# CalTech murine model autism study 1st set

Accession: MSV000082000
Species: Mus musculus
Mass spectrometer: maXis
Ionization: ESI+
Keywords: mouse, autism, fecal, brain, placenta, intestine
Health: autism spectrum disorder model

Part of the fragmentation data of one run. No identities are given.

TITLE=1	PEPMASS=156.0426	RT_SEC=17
质荷比  相对强度
82.0501  3
83.0604  7
95.0627  7
110.0712  87
111.0582  3
111.0756  4
111.9835  4
130.0636  4
139.0517  4
156.0434  100

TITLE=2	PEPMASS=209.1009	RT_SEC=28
质荷比  相对强度
85.0280  9
86.0885  12
123.0405  13
131.0840  14
132.0749  10
132.1012  100
161.0484  11
163.0602  12
176.0482  9
183.1554  10

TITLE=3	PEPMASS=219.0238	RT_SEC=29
质荷比  相对强度
85.0287  31
98.9762  100
116.9864  26
132.9565  16
150.9676  13
158.9990  49
177.0039  24
178.0111  12
195.0171  31
209.9854  12

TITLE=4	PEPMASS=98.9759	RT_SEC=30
质荷比  相对强度
98.7751  3
98.9766  100
99.3510  3

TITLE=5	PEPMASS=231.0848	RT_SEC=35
质荷比  相对强度
85.0310  21
127.0334  8
136.0076  9
142.0189  11
162.9708  11
170.1261  9
173.0838  8
190.9843  8
216.0357  9
231.0846  100

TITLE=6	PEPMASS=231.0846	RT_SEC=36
质荷比  相对强度
86.0936  8
97.0666  7
101.0024  7
132.1043  8
141.0486  6
144.9600  12
189.0077  10
197.9547  7
207.0264  12
231.0831  100

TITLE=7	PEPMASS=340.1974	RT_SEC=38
质荷比  相对强度
85.0397  6
86.0974  21
132.1019  100
133.1029  12
150.9826  8
160.8603  8
219.0109  6
235.0507  8
249.0373  7
265.0322  6

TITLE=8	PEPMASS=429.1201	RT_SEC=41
质荷比  相对强度
113.0355  10
130.0496  35
177.0404  12
209.0060  7
235.0183  9
307.0844  100
308.0879  30
326.0523  9
327.0531  9
355.0732  11

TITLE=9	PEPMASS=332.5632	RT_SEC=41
质荷比  相对强度
86.0578  18
97.0275  12
123.0554  100
130.0473  16
136.0620  50
137.0446  14
232.0804  16
271.0218  17
288.0660  13
303.0218  13

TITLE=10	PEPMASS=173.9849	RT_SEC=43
质荷比  相对强度
84.9600  11
111.9833  35
132.9583  100
133.9294  12
134.0162  11
155.0293  20
155.9725  79
165.0035  10
168.9528  13
173.9870  50

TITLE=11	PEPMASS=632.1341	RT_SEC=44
质荷比  相对强度
177.0350  26
231.0431  49
235.0249  17
344.0288  15
355.0779  29
362.0390  27
484.1191  32
613.1579  100
614.1591  29
615.1675  15

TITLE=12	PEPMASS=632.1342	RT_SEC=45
质荷比  相对强度
185.0395  22
231.0451  55
312.0480  26
344.0211  20
355.0764  54
378.0144  24
484.1147  33
522.0714  23
613.1575  100
614.1699  38
